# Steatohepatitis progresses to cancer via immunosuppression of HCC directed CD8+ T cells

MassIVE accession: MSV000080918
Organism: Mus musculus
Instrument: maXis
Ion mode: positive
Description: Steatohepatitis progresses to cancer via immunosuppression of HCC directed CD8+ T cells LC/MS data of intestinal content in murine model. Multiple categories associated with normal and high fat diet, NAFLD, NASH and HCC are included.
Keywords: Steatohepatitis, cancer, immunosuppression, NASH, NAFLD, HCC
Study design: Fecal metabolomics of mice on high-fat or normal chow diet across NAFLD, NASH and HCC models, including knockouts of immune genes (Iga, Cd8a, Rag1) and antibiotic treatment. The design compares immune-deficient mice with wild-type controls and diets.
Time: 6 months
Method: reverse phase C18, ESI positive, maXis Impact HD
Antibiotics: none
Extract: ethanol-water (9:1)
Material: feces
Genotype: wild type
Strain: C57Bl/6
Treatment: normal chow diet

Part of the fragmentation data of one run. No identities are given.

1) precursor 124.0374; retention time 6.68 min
#Mass,Relative (%)
124.0365,100.0
80.0479,11.5
79.0184,6.8
119.0097,6.6
116.9722,4.3
81.0687,3.7

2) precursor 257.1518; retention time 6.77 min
#Mass,Relative (%)
225.1306,100.0
234.1371,83.2
246.1451,75.8
237.1406,24.2
216.1232,21.9
233.1289,17.7
235.1367,15.1
207.1148,12.8
243.1436,11.8
184.0925,11.3
177.0840,10.9
107.0847,10.8
255.1459,10.8
83.0871,10.1
161.1289,10.1
93.0676,7.9
157.0168,7.7
171.0857,7.5
215.0654,6.7
121.1005,6.3
229.1339,6.2
133.0970,5.9
228.1445,5.9
251.0980,5.9
161.0673,5.6
154.0655,5.5
247.1573,5.5
149.1087,5.4

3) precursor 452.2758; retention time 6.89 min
#Mass,Relative (%)
311.2574,100.0
452.2806,97.2
184.0692,46.4
104.1055,42.1
312.2562,25.7
434.2589,24.5
86.0944,18.6
391.2196,14.0
432.3055,11.9
181.0213,11.0
430.8963,10.7
406.2291,9.5
105.1179,9.3
140.0663,9.3
282.2752,9.0
411.6930,9.0
227.0313,8.8
124.9927,8.6
317.1829,7.9
449.7693,7.9
160.0694,6.7
259.1147,6.7
181.1011,6.4
286.1331,6.4
293.1729,6.4
450.2104,6.4
171.1091,6.2
191.1752,6.2

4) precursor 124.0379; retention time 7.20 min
#Mass,Relative (%)
124.0375,100.0
115.9617,3.4

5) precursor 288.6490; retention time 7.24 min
#Mass,Relative (%)
240.0974,100.0
184.0714,93.0
255.9981,31.0
181.0198,29.2
104.1042,27.5
152.9882,22.8
241.1109,22.8
258.0146,21.6
240.0358,20.5
162.0483,19.9
97.1008,18.7
134.0743,18.7
193.0130,18.7
233.0737,18.7
251.9528,18.7
255.0056,18.1
135.1089,17.5
190.9633,17.0
195.0804,17.0
201.0298,17.0
221.0612,17.0
133.1005,16.4
176.9926,15.2
251.0877,15.2
267.3313,15.2
279.0315,15.2
153.1227,14.6
159.0153,14.6

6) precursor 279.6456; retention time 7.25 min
#Mass,Relative (%)
184.0723,100.0
210.9645,64.2
271.1514,49.4
136.9283,42.4
104.1052,38.8
81.0693,36.5
124.9980,35.3
192.9521,30.0
228.9818,29.4
139.0254,28.2
154.9416,27.1
254.9907,26.5
206.0804,24.7
217.9872,24.1
241.1029,24.1
167.0418,20.6
86.0936,20.0
112.9906,19.4
203.0588,17.1
165.1656,16.5
271.0997,16.5
152.0025,15.9
224.1024,15.9
278.1322,15.3
109.0975,14.7
269.1434,14.7

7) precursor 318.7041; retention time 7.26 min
#Mass,Relative (%)
307.1941,100.0
307.6951,63.0
283.1535,56.8
306.1671,55.9
295.1703,40.8
306.6758,27.8
248.1573,25.4
294.1519,22.2
251.1453,16.9
97.9923,16.6
304.6932,16.3
265.1438,15.1
266.1626,14.5
308.2059,13.9
166.0775,13.6
295.7027,13.3
282.1480,13.0
286.7716,13.0
295.6794,12.1
291.7253,11.8
242.2112,11.2
296.1866,10.7
253.2042,10.4
201.0985,10.1
231.1546,10.1
308.6935,10.1
316.2137,10.1
316.7035,10.1

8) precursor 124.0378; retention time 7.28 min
#Mass,Relative (%)
124.0366,100.0
80.0476,12.5
115.9634,5.5
101.0458,4.6
78.0299,4.3

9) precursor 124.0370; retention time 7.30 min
#Mass,Relative (%)
124.0387,100.0
102.9674,4.0

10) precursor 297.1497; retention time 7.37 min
#Mass,Relative (%)
270.2775,100.0
240.0973,79.8
282.2755,66.7
295.2167,23.4
255.9997,19.6
237.9936,16.3
264.2647,15.8
181.0237,15.5
260.0020,14.7
279.2224,13.6
95.0837,11.4
274.0197,11.4
203.0133,11.2
271.9797,11.2
240.2361,10.9
295.1451,10.9
275.7945,10.4
257.0981,10.1
276.1218,9.8
254.2857,9.5
254.9267,9.5
283.1660,9.3
162.9526,9.0
186.1896,9.0
124.9964,8.7
130.9964,8.7
208.8743,8.4
135.1121,8.2

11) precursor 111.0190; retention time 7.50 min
#Mass,Relative (%)
88.0037,100.0
97.0071,79.6
87.0023,59.3
99.0115,56.5
100.0095,42.9
79.0001,39.6
98.0052,39.6
102.0352,19.8
98.9936,18.6
106.0134,18.1
101.0084,16.9
93.0220,16.4
96.9726,16.4
89.0006,14.7
96.0071,14.7
107.0100,7.9

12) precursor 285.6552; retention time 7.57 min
#Mass,Relative (%)
118.9185,100.0
184.0697,93.1
268.2951,86.1
277.1600,53.5
167.0404,52.5
104.1033,50.5
276.8707,46.5
228.9762,43.6
199.9673,41.6
162.9438,39.6
267.8763,38.6
276.7769,38.6
276.8427,30.7
135.9232,28.7
149.0101,27.7
86.0923,25.7
95.0846,25.7
268.1614,25.7
117.0916,24.8
124.9994,23.8
183.0942,23.8
192.9545,23.8
244.0201,23.8
263.1768,23.8
151.0397,22.8
267.2222,22.8
136.9269,21.8
165.0605,21.8

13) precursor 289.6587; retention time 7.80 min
#Mass,Relative (%)
240.0958,100.0
184.0708,99.2
149.0140,69.2
249.1274,46.9
256.0048,46.9
168.9981,39.2
268.1474,37.7
154.9393,34.6
258.0192,32.3
267.1561,32.3
288.1409,32.3
252.9542,29.2
86.0939,28.5
265.8855,28.5
178.0160,27.7
266.9489,27.7
121.0986,26.9
124.9996,26.9
241.1071,26.9
246.9849,26.9
270.9756,26.9
171.0125,26.1
190.0568,26.1
213.0021,25.4
225.0712,25.4
265.2444,25.4
132.9956,24.6
251.1490,24.6

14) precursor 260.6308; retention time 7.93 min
#Mass,Relative (%)
188.9129,100.0
169.9127,98.1
231.9651,98.1
148.9777,94.2
228.9388,88.5
195.9444,80.8
240.8883,71.2
170.9058,67.3
211.9394,65.4
217.9532,65.4
116.0658,61.6
185.9219,61.6
243.1177,61.6
221.9571,59.6
243.2068,57.7
212.9571,53.9
166.9792,50.0
179.9700,50.0
254.9419,50.0
168.0573,48.1
193.0098,48.1
154.9373,44.3
193.9264,44.3
199.9615,44.3
109.0975,42.3
169.0197,42.3
162.0871,40.4
183.0053,40.4

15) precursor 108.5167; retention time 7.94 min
#Mass,Relative (%)
87.0040,100.0
82.9946,58.7
77.9976,50.0
99.0141,47.8

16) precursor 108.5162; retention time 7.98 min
#Mass,Relative (%)
87.0036,100.0
98.0014,28.8
78.0078,15.1

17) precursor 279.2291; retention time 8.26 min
#Mass,Relative (%)
184.0734,100.0
279.2296,83.3
81.0706,81.4
240.0810,61.8
95.0832,48.0
220.2473,47.1
83.0706,43.1
216.1183,37.3
177.1187,33.3
172.9454,31.4
181.0219,31.4
99.0798,28.4
276.9246,28.4
88.0364,27.4
149.0275,27.4
173.0521,27.4
235.1685,27.4
118.9194,25.5
148.1229,25.5
165.1578,25.5
90.9760,22.5
108.0825,22.5
173.1341,22.5
113.0585,21.6
191.1412,21.6
124.1207,20.6
192.9070,19.6
233.9333,19.6

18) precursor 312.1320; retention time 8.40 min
#Mass,Relative (%)
256.0120,100.0
291.1687,97.4
184.0706,85.1
309.1652,77.2
267.2674,75.4
247.2446,74.6
310.1555,73.7
240.0945,71.9
85.1004,69.3
241.9662,68.4
252.9572,68.4
227.9331,57.0
211.9421,53.5
83.0833,52.6
106.0472,51.8
109.1054,50.9
211.9683,50.0
291.6794,50.0
158.0373,45.6
274.0173,45.6
95.0824,43.0
226.9290,43.0
299.1575,43.0
265.2433,42.1
270.0075,42.1
287.9542,38.6
258.0069,37.7
276.0151,36.0

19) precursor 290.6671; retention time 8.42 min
#Mass,Relative (%)
118.9190,100.0
256.0033,93.3
184.0686,90.0
272.9927,75.0
137.0589,50.0
270.9696,46.7
206.0311,43.3
232.1618,43.3
257.0146,41.7
138.0059,40.0
162.9466,38.3
179.0036,38.3
211.9620,38.3
224.1009,38.3
136.9305,36.7
231.9207,36.7
241.0322,36.7
127.0026,35.0
201.0650,35.0
240.0947,35.0
241.9651,35.0
112.9832,33.3
233.9210,33.3
109.1000,31.7

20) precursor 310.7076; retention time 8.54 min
#Mass,Relative (%)
299.1994,100.0
299.7032,52.4
240.1627,24.8
308.2050,19.6
300.2013,14.1
231.1557,13.1
290.1994,9.8
308.7108,8.9
287.6918,6.4
245.2129,4.8
292.2625,4.7
249.1698,4.6
257.1516,4.4
163.1472,4.3
139.1115,3.8
219.1389,3.7
267.1503,3.7
301.2047,3.7
301.7000,3.7
123.1125,3.6
157.0250,3.6
258.1707,3.5
220.1563,3.3
139.9964,3.2
186.0724,3.2
268.2716,3.2
207.1262,3.1
218.1512,3.1

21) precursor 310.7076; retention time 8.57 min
#Mass,Relative (%)
299.1975,100.0
299.7029,89.6
287.6879,45.5
308.2006,36.8
247.1480,30.0
300.2070,29.5
231.1570,25.5
249.1721,23.6
295.1823,23.2
308.7040,23.2
263.2346,22.3
149.1265,21.8
309.1281,19.5
146.9778,18.6
238.1475,18.6
208.9353,17.3
248.9622,16.8
233.9247,16.4
192.9606,15.5
306.6896,15.5
240.0648,15.0
259.1370,14.6
249.1159,14.1
147.1189,13.6
199.1536,13.6
240.7722,13.6
266.9185,13.6
297.1813,13.2

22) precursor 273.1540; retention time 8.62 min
#Mass,Relative (%)
136.9300,100.0
154.9392,62.5
271.1557,42.6
172.9530,39.9
190.9565,32.6
253.1457,29.2
118.9199,26.5
262.1469,23.4
194.9696,12.7
127.1130,11.3
254.8597,9.6
261.8775,9.6
186.9421,9.3
229.9849,8.2
261.9513,8.2
271.1216,7.9
260.1185,7.6
267.9937,7.6
197.0565,7.2
210.9633,7.2
231.0564,7.2
192.9506,6.9
271.3099,6.9
97.0624,6.5
231.1276,6.5
176.9617,6.2
214.0965,6.2

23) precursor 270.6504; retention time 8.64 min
#Mass,Relative (%)
136.9292,100.0
154.9380,68.0
118.9216,45.8
245.1211,36.6
262.1530,34.0
252.7675,26.1
215.9957,24.2
238.1371,24.2
250.1539,24.2
201.0937,23.5
138.9359,20.9
172.9512,20.9
267.1520,19.6
198.1024,19.0
202.1034,18.3
236.9073,17.7
249.9907,16.3
146.9505,15.7
231.9609,15.7
218.9268,15.0
138.0596,13.7
147.1148,13.1
231.0874,13.1
212.0826,12.4
265.2521,11.1
215.0187,10.5
246.9754,10.5

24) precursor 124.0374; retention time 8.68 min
#Mass,Relative (%)
124.0372,100.0
113.9649,6.2

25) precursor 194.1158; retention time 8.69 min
#Mass,Relative (%)
194.1129,100.0
135.0440,43.9
172.9701,28.5
148.0012,16.3
149.0848,15.4
135.9611,14.5
180.1164,14.0
135.0879,13.1
136.1088,11.8
126.9703,11.3
148.9988,11.3
99.9842,9.5
184.9796,7.7
187.1442,7.2
89.0552,6.3
154.9654,5.0

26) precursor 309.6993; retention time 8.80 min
#Mass,Relative (%)
298.1891,100.0
248.1584,96.3
298.6960,85.7
239.1577,83.3
307.1931,64.1
307.7014,36.3
266.1713,30.6
230.1453,29.4
286.6862,26.5
299.1919,26.5
97.9912,26.1
257.1643,25.7
242.1573,22.4
247.2358,21.2
119.0878,20.0
295.6836,19.6
151.1186,19.2
238.1156,18.8
169.0161,17.6
117.0669,15.1
185.0341,14.3
202.8949,14.3
226.1522,14.3
133.0936,13.9
206.1310,13.9
287.7105,13.5
291.1548,13.5
275.1805,12.7

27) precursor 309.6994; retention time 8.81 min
#Mass,Relative (%)
298.1912,100.0
239.1534,44.4
298.6943,32.9
248.1590,31.2
257.1683,16.7
287.1887,11.7
296.1918,11.2
307.7007,11.2
300.0412,8.4
240.1543,8.1
97.9921,7.9
226.1698,7.9
296.7572,7.8
116.0004,7.6
163.1057,7.5
266.1679,7.5
111.1126,6.9
208.1250,6.9
85.1019,6.5
172.0960,6.2
296.6928,6.2
119.0839,6.1
216.1375,6.1
299.1905,6.1
93.0670,5.8
175.1542,5.8
111.0848,5.6
300.7514,5.6

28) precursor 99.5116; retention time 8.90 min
#Mass,Relative (%)
88.0058,100.0
97.0085,66.1
79.0209,26.4
76.9360,16.1
84.0406,7.5

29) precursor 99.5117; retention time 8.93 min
#Mass,Relative (%)
87.0046,100.0
88.0017,33.5
98.0065,23.6
92.9430,15.9
97.0095,14.2

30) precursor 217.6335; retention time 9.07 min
#Mass,Relative (%)
183.1108,100.0
206.1294,34.9
174.1063,32.6
197.1214,32.2
195.0107,21.7
195.1220,21.7
215.1308,15.9
163.1546,13.6
182.0621,13.2
133.9280,12.4
185.8416,12.4
167.0312,12.0
192.1189,11.6
216.1268,11.6
81.0676,11.2
146.9697,11.2
186.7847,10.9
201.1060,10.9
141.0673,10.1
160.1195,10.1
182.9698,10.1
191.9950,10.1
149.0078,8.9
96.0886,8.5
128.9844,8.1
140.9790,8.1
119.0172,7.4
99.9706,7.0

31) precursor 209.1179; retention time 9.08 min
#Mass,Relative (%)
209.1191,100.0
130.9995,36.4
172.0999,15.7
95.0845,13.6
149.0097,12.1
181.1032,11.7
167.0227,10.9
200.1052,9.8
124.0732,8.8
199.1141,8.6
144.0648,8.1
150.0754,8.1
174.0654,7.6
85.0143,7.1
112.9922,6.9
119.0851,6.9
151.0046,6.9
168.0755,6.7
196.9746,6.7
118.0747,6.4
187.1363,6.4
79.0513,6.2
117.0629,6.2
131.0288,6.2
143.9936,6.2
149.0605,6.2
152.0124,6.0
130.0708,5.7

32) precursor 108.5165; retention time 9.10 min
#Mass,Relative (%)
87.0042,100.0
96.0118,39.2
96.9962,13.9

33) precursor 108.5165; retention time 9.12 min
#Mass,Relative (%)
87.0042,100.0
96.0072,37.7
97.0069,29.0
86.0058,28.1
98.0009,27.2
104.9845,19.3
99.9480,16.7

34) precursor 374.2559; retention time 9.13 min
#Mass,Relative (%)
374.2545,100.0
337.1990,23.0
149.0101,11.3
319.1922,10.4
130.9992,7.6
95.0844,6.4
263.2357,5.8
197.1206,5.5
206.1250,5.5
121.0977,3.4
245.2317,3.4
233.9472,3.3
338.2151,3.3
337.2699,2.9
109.0978,2.4
163.1466,2.4
355.2038,2.4
127.1499,2.3
341.1796,2.3
81.0693,2.1
113.9831,2.0
163.1120,2.0
175.1438,1.9
288.1461,1.9
112.0276,1.8
242.1910,1.7
150.0157,1.6
252.0904,1.6

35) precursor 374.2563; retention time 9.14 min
#Mass,Relative (%)
374.2555,100.0
337.2033,16.4
263.2364,7.3
319.1960,5.2
130.9996,4.5
245.2233,4.1
337.2710,2.4
243.1406,2.2
81.0685,2.2
264.2403,1.9
135.1117,1.8
149.0076,1.7
338.2071,1.6
197.1166,1.6
161.1336,1.5
206.1267,1.5
133.0994,1.5
246.2316,1.4
95.0847,1.4
195.1249,1.3
338.2609,1.3
121.0990,1.2
371.7757,1.1
167.0174,1.1
341.1975,1.0
336.2047,0.9
281.2466,0.9
133.0831,0.8

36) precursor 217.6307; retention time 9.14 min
#Mass,Relative (%)
206.1217,100.0
197.1164,95.7
149.0102,45.9
130.9991,29.0
167.0200,24.7
81.0682,15.9
198.1183,12.3
98.9744,11.3
93.0715,8.3
199.1120,8.2
207.1299,7.0
180.8141,6.8
215.1320,5.5
112.9917,5.2
194.8317,5.2
206.0803,5.1
123.1143,4.9
147.1231,4.9
91.0597,4.8
134.9913,4.2
95.0797,4.0
86.0946,3.9
113.9913,3.9
151.1090,3.9
118.9993,3.7
148.1285,3.7
152.9990,3.7
163.1509,3.7

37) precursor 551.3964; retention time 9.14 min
#Mass,Relative (%)
374.2565,100.0
374.7568,58.9
337.2020,22.0
551.3942,12.6
375.2580,11.7
319.1902,10.0
206.1261,9.4
197.1164,6.5
243.1447,5.7
393.2367,5.3
355.2147,4.1
376.2594,4.0
338.2736,3.7
184.0700,3.5
369.3283,3.3
548.3703,3.3
131.0012,3.2

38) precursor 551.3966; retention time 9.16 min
#Mass,Relative (%)
374.2519,100.0
184.0731,86.6
374.7563,65.0
369.3342,47.3
337.2061,44.2
551.3960,36.4
478.3337,29.7
319.1920,26.9
399.7634,26.5
375.2561,24.7
95.0853,17.0
136.9305,16.6
549.3596,16.6
376.7143,15.6
409.2793,14.8
410.2885,14.8
331.1991,14.1
527.0054,13.4
528.0010,13.1
165.9432,12.4
539.5017,12.4
349.2109,12.0
374.1820,12.0
252.0992,11.7
256.1476,11.7
175.0194,11.3
263.2444,11.3
329.2043,11.3

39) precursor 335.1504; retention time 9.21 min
#Mass,Relative (%)
335.1485,100.0
225.0373,44.1
333.1497,43.5
189.0030,26.0
281.0810,25.7
169.0143,25.1
227.0314,21.3
199.0225,18.0
195.0337,17.2
205.0149,16.0
228.0364,15.4
185.0066,14.5
333.2054,14.2
190.9957,13.9
186.9817,13.6
187.0082,13.6
226.0434,13.6
317.1741,12.4
174.9864,12.1
266.0832,11.8
275.0746,11.8
140.9853,11.2
142.9855,11.2
170.9908,11.2
143.0013,10.9
244.0574,10.9
279.0854,10.9
121.1038,10.1

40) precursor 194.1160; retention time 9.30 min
#Mass,Relative (%)
194.1135,100.0
131.9521,18.0
135.0432,14.9
166.9921,14.9
83.0215,14.0
160.9604,13.5
128.0596,13.1
153.0801,12.6
152.9716,11.7
171.9450,11.7
170.9540,11.3
113.0547,10.4
133.9293,6.8

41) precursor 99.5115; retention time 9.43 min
#Mass,Relative (%)
97.9984,100.0
87.0022,57.0
83.9976,37.2
88.0036,37.2
93.0022,33.7
96.0091,33.7
97.0084,24.4
78.9976,14.0

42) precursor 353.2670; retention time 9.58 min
#Mass,Relative (%)
353.2658,100.0
351.2298,12.9
351.1765,12.0
184.0730,6.7
131.0847,5.0
332.3143,5.0
211.1128,4.8
349.3060,4.8
296.3019,4.7
263.2273,4.5
182.0304,4.2
335.3274,4.2
169.0417,4.1
326.2375,4.0
333.1470,3.8
245.8988,3.7
331.3024,3.7
197.1336,3.5
206.0143,3.4
308.9028,3.4
312.1901,3.4
109.1019,3.2
190.9977,3.2
266.9471,3.2
221.0789,3.1
75.0266,2.9
136.0778,2.9
153.0154,2.9

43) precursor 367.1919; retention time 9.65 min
#Mass,Relative (%)
367.1894,100.0
365.1349,20.1
149.1377,18.2
326.2957,15.9
181.9889,15.4
339.2129,15.4
320.1329,14.5
147.1151,12.2
252.0726,11.7
347.2645,11.7
365.1052,11.7
157.1075,9.8
317.2036,9.3
249.0830,8.9
226.1204,8.4
321.1981,8.4
365.2987,8.4
263.0298,7.9
265.2442,7.9
340.2303,7.9
195.0300,7.5
198.9879,7.0
221.0569,7.0
289.9042,7.0
174.1019,5.6
311.2926,5.1

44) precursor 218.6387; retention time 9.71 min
#Mass,Relative (%)
149.0107,100.0
207.1310,94.4
217.1015,88.8
167.0175,30.1
130.9998,29.3
216.1401,22.1
121.0998,16.5
191.0805,15.3
216.0980,13.7
166.9809,11.2
103.0001,10.8
112.9898,9.6
179.0983,9.2
159.0040,8.8
199.1422,8.0
177.1624,6.8

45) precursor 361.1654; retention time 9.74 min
#Mass,Relative (%)
361.1666,100.0
359.1644,54.9
223.0201,30.5
211.0248,21.7
229.0311,21.7
225.0311,21.5
191.0025,17.7
150.9778,15.9
181.0104,15.4
185.0074,14.6
174.9852,10.9
217.0358,10.9
156.9927,10.4
189.0031,10.4
266.0622,10.4
357.1253,10.2
183.0355,9.6
203.0144,9.2
265.0837,9.2
163.0024,9.0
291.0831,9.0
191.0300,8.8
255.0445,8.8
231.0855,8.4
153.9868,8.3
231.0322,8.3
279.0810,8.3
305.0992,8.3

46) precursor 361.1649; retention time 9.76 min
#Mass,Relative (%)
361.1675,100.0
223.0252,54.2
189.0010,45.2
177.0217,37.2
263.0585,33.7
174.9841,33.2
185.0105,33.2
359.1707,32.2
265.0696,31.7
235.1105,27.1
251.0377,24.6
225.0365,24.1
235.0861,24.1
203.0180,21.6
211.0988,19.6
233.0834,19.1
277.0633,19.1
266.0553,18.6
169.9883,17.6
342.7536,17.6
241.0336,16.6
130.0104,16.1
193.0235,16.1
223.9895,16.1
179.0025,15.1
186.9790,15.1
201.0068,15.1
189.0836,14.6

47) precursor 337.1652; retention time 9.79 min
#Mass,Relative (%)
337.1653,100.0
189.0043,29.8
335.1486,14.5
171.0301,13.5
239.0565,13.4
197.0093,10.9
153.0176,9.7
181.0545,9.4
183.0338,9.3
190.9978,8.9
167.0007,8.1
207.0434,8.0
319.1945,7.7
170.0274,7.3
241.0533,7.3
185.0037,7.1
140.9843,7.0
199.0005,6.7
235.0979,6.5
186.9934,6.4
227.0317,6.4
240.0620,6.4
181.0184,6.1
152.9964,6.0
143.0006,5.8
174.9912,5.8
227.0678,5.7
157.0109,5.5

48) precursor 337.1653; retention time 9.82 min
#Mass,Relative (%)
337.1645,100.0
203.0192,27.2
225.0369,26.5
184.9866,20.9
174.9894,17.8
335.1569,17.6
140.9846,14.9
152.9900,13.8
187.0028,12.9
199.0029,12.5
199.0201,12.2
157.0106,12.0
241.0652,11.6
195.0278,10.5
226.9798,10.0
171.0278,9.6
182.9949,9.6
189.0030,9.6
193.0320,9.6
254.7698,9.6
255.9077,8.9
319.2132,8.9
239.0538,8.5
223.1036,8.2
247.1020,8.2
169.0093,8.0
187.8715,8.0
153.0198,7.8

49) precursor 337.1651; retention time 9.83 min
#Mass,Relative (%)
337.1637,100.0
189.0047,23.5
335.1630,22.5
185.0062,21.5
253.0623,16.7
198.9969,16.1
154.9996,15.4
319.1858,14.8
167.0170,14.1
83.0874,13.5
198.9778,12.9
169.0123,12.5
151.0936,12.2
158.9596,12.2
239.0538,11.9
240.1314,11.9
222.0929,11.3
139.0015,10.0
213.1814,9.6
140.9861,9.3
163.9822,9.3
157.0123,9.0
174.9868,9.0
193.0495,9.0
166.9996,8.7
191.0351,8.7
245.0397,8.7
265.2585,8.7

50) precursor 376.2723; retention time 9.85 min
#Mass,Relative (%)
376.2717,100.0
339.2232,45.4
265.2485,24.4
338.1700,22.7
339.2874,22.0
223.0421,17.9
93.0696,16.8
247.2595,13.7
173.9152,12.4
340.2910,12.4
110.9650,12.0
339.1736,11.7
168.0687,10.7
366.7712,10.7
121.1025,10.3
277.9260,10.3
164.9974,9.3
352.1830,9.3
253.1304,8.9
346.1076,8.6
121.0664,8.2
355.2725,7.9
112.9911,7.6
197.0650,7.6
225.0347,7.6
281.1071,7.6
322.2053,7.6
215.0734,7.2

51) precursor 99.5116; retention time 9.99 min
#Mass,Relative (%)
97.0092,100.0
88.0045,94.4
98.0036,35.5
84.9947,26.2
84.0315,18.7
86.9987,17.8
97.1085,15.9
